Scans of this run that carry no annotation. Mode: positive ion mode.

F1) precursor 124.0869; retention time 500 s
peak_list = [(124.0508, 120), (124.0876, 999), (124.1361, 33), (124.1980, 20), (124.2165, 21)]

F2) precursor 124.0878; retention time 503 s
peak_list = [(105.9556, 25), (106.0727, 18), (121.9704, 48), (124.0894, 999)]

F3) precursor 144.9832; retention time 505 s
peak_list = [(91.9248, 87), (103.9578, 207), (105.9546, 51), (121.9465, 223), (121.9678, 861), (131.9647, 45), (144.9804, 999)]

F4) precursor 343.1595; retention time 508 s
peak_list = [(83.0082, 29), (91.0582, 32), (105.0339, 168), (120.9895, 29), (163.0758, 999), (164.0819, 111), (218.8822, 49), (284.9814, 38), (295.8925, 35), (303.2190, 33), (341.1975, 45), (341.2593, 134)]

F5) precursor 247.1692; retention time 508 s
peak_list = [(115.1132, 51), (124.0440, 222), (124.0914, 977), (148.0737, 157), (247.1687, 999)]

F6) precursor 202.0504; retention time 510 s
peak_list = [(200.9860, 64), (201.0577, 92), (201.1939, 106), (202.0155, 212), (202.0492, 999)]

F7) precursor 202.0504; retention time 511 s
peak_list = [(182.0415, 133), (202.0518, 999)]

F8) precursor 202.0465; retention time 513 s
peak_list = [(88.0171, 21), (202.0469, 999)]

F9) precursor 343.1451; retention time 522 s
peak_list = [(105.0169, 90), (105.0336, 118), (163.0108, 105), (163.0792, 999), (208.0999, 98), (215.0329, 79), (340.6913, 30), (341.2259, 151), (341.3635, 31)]

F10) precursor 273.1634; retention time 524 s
peak_list = [(212.0992, 648), (248.1351, 285), (270.9746, 648), (271.1429, 999)]

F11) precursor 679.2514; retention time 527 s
peak_list = [(337.1039, 438), (338.1047, 135), (339.1078, 23), (365.1333, 999), (366.1378, 253), (367.1443, 34)]

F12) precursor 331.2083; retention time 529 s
peak_list = [(149.0064, 31), (149.0575, 958), (207.1026, 116), (264.8375, 166), (283.9037, 74), (290.8291, 83), (315.0971, 44), (329.2054, 65), (331.2104, 999)]

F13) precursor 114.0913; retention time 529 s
peak_list = [(113.0796, 156), (114.0081, 47), (114.0273, 294), (114.0914, 999)]

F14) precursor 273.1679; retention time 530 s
peak_list = [(216.1304, 999)]

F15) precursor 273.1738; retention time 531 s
peak_list = [(272.1465, 412), (272.1891, 139), (273.0967, 61), (273.1702, 999)]

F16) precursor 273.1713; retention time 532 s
peak_list = [(254.2321, 65), (273.1723, 999)]

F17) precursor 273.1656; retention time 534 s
peak_list = [(134.0725, 592), (190.8785, 999), (217.0835, 749), (231.1207, 710), (255.2065, 710), (271.1221, 683)]

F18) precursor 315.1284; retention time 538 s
peak_list = [(105.0356, 102), (113.0711, 132), (148.9289, 121), (149.0021, 158), (149.0577, 999), (186.0311, 65), (203.1831, 135), (243.1130, 184), (268.2531, 118), (313.1803, 98)]

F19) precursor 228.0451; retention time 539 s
peak_list = [(113.0253, 754), (158.9609, 999)]

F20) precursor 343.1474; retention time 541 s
peak_list = [(80.9486, 100), (105.0186, 65), (105.0342, 124), (163.0731, 999), (164.0762, 46), (223.1208, 55), (285.0809, 33), (296.8994, 53), (300.1830, 58), (341.1421, 94), (341.2677, 56), (343.1505, 61)]

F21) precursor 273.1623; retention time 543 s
peak_list = [(272.9099, 120), (273.0910, 235), (273.1135, 214), (273.1551, 999), (273.2474, 39)]

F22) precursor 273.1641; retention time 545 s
peak_list = [(148.0910, 203), (197.0737, 115), (239.1777, 186), (271.1854, 129), (273.1676, 999)]

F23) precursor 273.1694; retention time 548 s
peak_list = [(230.1095, 104), (257.0916, 104), (273.1722, 999)]

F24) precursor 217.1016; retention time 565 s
peak_list = [(90.9756, 371), (199.0565, 225), (217.1052, 999)]

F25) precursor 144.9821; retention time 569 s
peak_list = [(103.9594, 44), (121.9457, 117), (121.9652, 471), (122.9729, 45), (123.9484, 56), (123.9674, 61), (131.9563, 100), (144.9808, 999)]

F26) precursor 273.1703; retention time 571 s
peak_list = [(230.2225, 90), (254.0255, 106), (273.1666, 999)]

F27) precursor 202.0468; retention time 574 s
peak_list = [(201.0776, 89), (201.1071, 118), (202.0080, 382), (202.0500, 999)]

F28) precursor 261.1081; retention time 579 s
peak_list = [(208.9533, 29), (232.0282, 77), (259.1304, 116), (261.1080, 999)]

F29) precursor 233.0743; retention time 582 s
peak_list = [(129.8892, 66), (187.1100, 67), (233.0766, 999)]

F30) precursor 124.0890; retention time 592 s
peak_list = [(123.0875, 92), (123.9667, 143), (124.0500, 72), (124.0900, 999)]

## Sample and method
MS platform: maXis
This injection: method: reverse phase C18, positive ESI, maXis II; run type: blank
Data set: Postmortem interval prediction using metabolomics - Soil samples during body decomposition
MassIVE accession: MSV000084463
